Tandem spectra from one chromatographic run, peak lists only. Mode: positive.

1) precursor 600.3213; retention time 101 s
104.1088;0.074,133.0869;0.020,146.9884;0.037,267.1992;0.025
313.2788;0.027,415.2620;0.044,437.2036;0.338,459.2495;0.558
481.2807;0.022,518.3208;1.000,540.2574;0.023,540.3028;0.128
583.4471;0.100,583.4705;0.024,600.3249;0.835

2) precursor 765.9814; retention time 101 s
104.1077;0.038,459.2448;0.217,518.3210;1.000,519.3250;0.045
765.9871;0.157

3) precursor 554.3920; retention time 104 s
104.1079;0.037,184.0737;0.160,478.3283;0.090,496.3395;1.000
554.3914;0.104

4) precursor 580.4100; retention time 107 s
104.1082;0.024,184.0738;0.172,504.3444;0.063,522.3552;1.000

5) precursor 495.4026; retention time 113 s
59.0639;0.070,195.0338;0.091,217.0175;0.077,217.0331;0.058
228.9901;0.079,301.0804;0.215,301.2921;0.091,315.2783;0.070
317.2443;0.105,319.2703;0.070,335.2569;0.072,345.2770;0.073
417.3727;0.133,431.3806;0.190,435.1217;0.163,435.1629;0.082
441.3673;0.323,459.3801;0.392,459.4048;0.396,477.3922;0.837
478.2338;0.214,495.4005;1.000

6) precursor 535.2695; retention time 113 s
59.0621;0.215,119.0846;0.019,184.0731;0.046,195.0363;0.052
222.1465;0.015,255.1583;0.048,256.9626;0.075,256.9737;0.022
327.2901;0.012,339.2808;0.013,339.3210;0.019,414.9463;0.055
414.9779;0.014,435.1732;0.014,472.9769;0.052,475.1863;0.059
475.2119;0.033,477.1851;0.030,504.3315;0.023,518.2562;0.015
518.2845;0.054,535.2661;1.000

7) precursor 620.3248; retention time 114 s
104.1072;0.047,184.0738;0.144,259.0149;0.033,321.2118;0.015
378.2350;0.011,426.3574;0.014,441.2032;0.017,445.2054;0.023
457.2017;0.030,465.1860;0.127,478.1971;0.016,501.2292;0.035
504.2742;0.075,521.2385;0.015,533.3690;0.013,560.1854;0.028
560.2042;0.016,560.3016;0.084,560.3276;0.034,560.3612;0.022
561.3000;0.014,620.3246;1.000

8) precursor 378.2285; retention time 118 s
201.0558;0.032,221.0774;0.020,256.9688;0.087,257.9668;0.044
279.0903;0.110,319.1965;1.000,320.2059;0.033,320.2310;0.020
337.2102;0.100,378.2339;0.202

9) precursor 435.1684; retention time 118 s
82.9904;0.013,83.0507;0.028,117.0102;0.072,129.0149;0.016
135.0201;0.015,147.0192;0.058,159.0234;0.032,165.0317;0.142
183.0429;0.221,229.0041;0.491,314.9866;0.025,319.1875;0.010
361.0990;0.033,379.1024;0.055,379.1222;0.029,417.1608;0.027
417.3739;0.010,435.1673;1.000

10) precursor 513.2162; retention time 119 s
184.0763;0.026,186.0778;0.026,232.9833;0.050,250.9935;0.022
319.1949;0.067,393.1812;0.024,457.1530;1.000,496.4058;0.030
513.2173;0.626

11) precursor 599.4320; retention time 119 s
59.0628;0.099,219.1790;0.023,318.1733;0.025,319.1946;1.000
337.2114;0.073

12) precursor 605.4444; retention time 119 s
217.0185;0.174,325.2116;1.000,411.0515;0.158,605.4479;0.169

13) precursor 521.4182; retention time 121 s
104.1074;0.040,113.0010;0.036,184.0746;0.120,195.0347;0.146
213.0546;0.107,249.1923;0.036,259.0107;0.249,279.2311;0.036
391.3647;0.066,401.1992;1.000,405.3793;0.074,461.2064;0.174
462.2428;0.049,465.1795;0.572,467.3923;0.154,473.2608;0.048
479.2366;0.047,485.4043;0.126,503.3454;0.051,503.4108;0.541
510.3521;0.164,521.4198;0.629

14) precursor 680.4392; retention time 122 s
104.1068;0.082,140.0648;0.043,184.0739;0.225,439.2033;0.035
495.2437;0.050,495.2724;0.198,511.3590;0.069,540.3239;0.320
548.3164;0.042,551.3063;0.034,551.3323;0.201,607.3928;0.326
618.1673;0.034,620.1959;0.039,620.2973;0.059,620.3254;0.097
621.4092;0.070,621.4382;0.056,622.3896;0.063,622.4116;0.089
650.2491;0.056,663.4561;1.000

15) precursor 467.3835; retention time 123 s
59.0626;0.375,116.9666;0.015,133.0796;0.016,151.1189;0.041
273.2701;0.022,304.0176;0.047,349.0137;0.038,369.2189;0.026
390.3257;0.027,390.3550;0.080,396.3436;0.054,404.3625;0.081
414.3509;0.026,431.3339;0.140,432.3542;0.105,432.3736;0.042
432.4044;0.028,450.3686;0.172,467.3834;1.000

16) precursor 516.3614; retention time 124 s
104.1061;0.078,161.0176;0.019,161.0257;0.028,327.2928;0.094
333.2908;0.135,413.2594;0.113,457.2901;0.875,459.1539;0.032
516.3638;1.000

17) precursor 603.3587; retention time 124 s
59.0606;0.028,116.9678;0.070,134.9814;0.033,195.0353;1.000
195.0627;0.020,217.0156;0.043,409.0424;0.030,409.1566;0.059
409.3419;0.218,487.1702;0.065

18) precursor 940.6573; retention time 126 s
473.2706;0.082,532.3360;1.000,611.2914;0.022,940.6546;0.278

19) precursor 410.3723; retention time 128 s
57.0733;0.027,59.0630;0.392,71.0884;0.034,113.1323;0.020
115.0748;0.042,149.0233;0.552,151.0742;0.022,163.0778;0.019
165.0885;0.022,167.0342;0.049,178.0957;0.027,180.1060;0.019
261.1492;0.042,279.1599;0.080,294.2227;0.018,308.2279;0.027
352.3248;0.025,375.2593;0.049,392.3311;0.018,393.2271;0.159
393.3184;0.056,410.3735;1.000

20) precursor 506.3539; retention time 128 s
147.0211;0.099,175.0161;0.024,215.1433;0.023,223.0521;0.055
241.0636;0.026,271.2061;0.040,279.1160;0.063,321.0303;0.411
335.1778;0.124,377.0929;1.000,433.1556;0.996,489.2181;0.748

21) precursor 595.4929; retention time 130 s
184.0744;0.600,185.0763;0.138,391.3571;0.080,401.1930;0.243
405.3664;0.072,405.3888;0.062,435.3504;0.080,464.3654;0.064
475.3204;0.114,498.0842;0.065,513.1906;0.066,535.1921;0.192
535.2249;0.081,535.3224;0.086,535.3524;0.073,542.4656;0.081
559.4689;0.567,560.4794;0.346,577.4895;0.787,578.4595;0.072
578.4824;0.066,595.4875;1.000

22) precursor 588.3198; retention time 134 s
83.0862;0.013,100.1133;0.175,244.9969;0.013,321.0342;0.013
377.0926;0.055,433.1529;0.401,489.2108;0.009,532.2682;0.008
588.3227;1.000

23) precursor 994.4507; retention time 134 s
321.0273;0.029,377.0913;0.233,433.1534;0.435,489.2169;1.000
506.2462;0.325,865.3021;0.116,921.3752;0.069,977.4303;0.100
994.4503;0.339

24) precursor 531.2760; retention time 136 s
119.0870;0.212,133.0591;0.050,232.9867;0.066,274.2717;0.122
275.0682;0.043,275.2701;0.100,295.1869;0.059,337.1460;0.037
337.1991;0.032,337.2224;0.064,341.3018;0.064,342.3068;0.117
342.3359;0.096,411.0284;0.035,411.1844;0.053,471.2380;0.094
472.2933;0.269,472.3346;0.075,473.2531;0.169,473.3605;0.038
490.2319;0.217,531.2797;1.000

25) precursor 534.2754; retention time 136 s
244.9971;0.065,321.0268;0.081,377.0894;0.159,433.1538;1.000
439.1361;0.036,474.2391;0.079,475.2416;0.044,478.2113;0.030
489.2097;0.038,489.2228;0.038,517.3889;0.028,534.2782;0.671

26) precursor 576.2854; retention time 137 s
88.0772;0.134,133.0901;0.018,184.0722;0.014,245.0004;0.021
319.1859;0.017,323.2811;0.014,377.0919;0.095,411.1652;0.012
412.1666;0.027,433.1504;0.367,433.1943;0.016,454.1804;0.021
456.2023;0.074,475.3308;0.038,489.2199;0.056,496.4011;0.013
516.1152;0.018,516.1862;0.029,531.2800;0.013,535.1908;0.013
558.4680;0.049,576.2855;1.000

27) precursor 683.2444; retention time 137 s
116.9674;0.068,195.0356;0.611,232.9831;0.047,324.9047;0.062
342.9167;0.014,427.0139;0.694,445.0208;0.087,445.0465;0.020
623.3187;0.016,623.3629;0.018,623.4345;0.035,683.2475;1.000

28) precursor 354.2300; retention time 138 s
59.0515;0.022,103.0758;0.183,175.1372;0.068,204.1249;0.037
294.0158;0.044,295.1942;1.000,313.1927;0.057,313.2078;0.114
319.2650;0.034,337.2220;0.047,354.2340;0.208

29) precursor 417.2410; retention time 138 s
59.0710;0.028,129.0619;0.031,236.9721;0.055,258.9770;0.014
279.2206;0.030,295.1972;0.123,296.1953;0.166,296.2228;0.062
296.9974;0.023,297.1938;0.491,297.2162;0.062,297.2329;0.046
314.2101;0.079,315.2010;0.175,335.1312;0.033,357.2184;0.438
357.2606;0.068,375.2646;0.052,399.3282;0.107,400.2516;0.072
400.3103;0.054,417.2372;1.000

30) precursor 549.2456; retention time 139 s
59.0650;0.023,146.8740;0.027,148.8820;0.027,195.0371;0.083
232.9814;0.417,250.9964;0.074,293.0023;0.106,295.2049;0.032
321.0219;0.023,321.0402;0.027,453.1860;0.041,489.2263;1.000
489.3250;0.043,507.2399;0.080,531.4632;0.020,532.2965;0.095

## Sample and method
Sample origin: Homo sapiens
Clinical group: treatment-resistant depression
Treatment: electroconvulsive therapy
Time: about 3 weeks, before tenth ECT
Material: blood plasma
Method: QTOF positive mode
Data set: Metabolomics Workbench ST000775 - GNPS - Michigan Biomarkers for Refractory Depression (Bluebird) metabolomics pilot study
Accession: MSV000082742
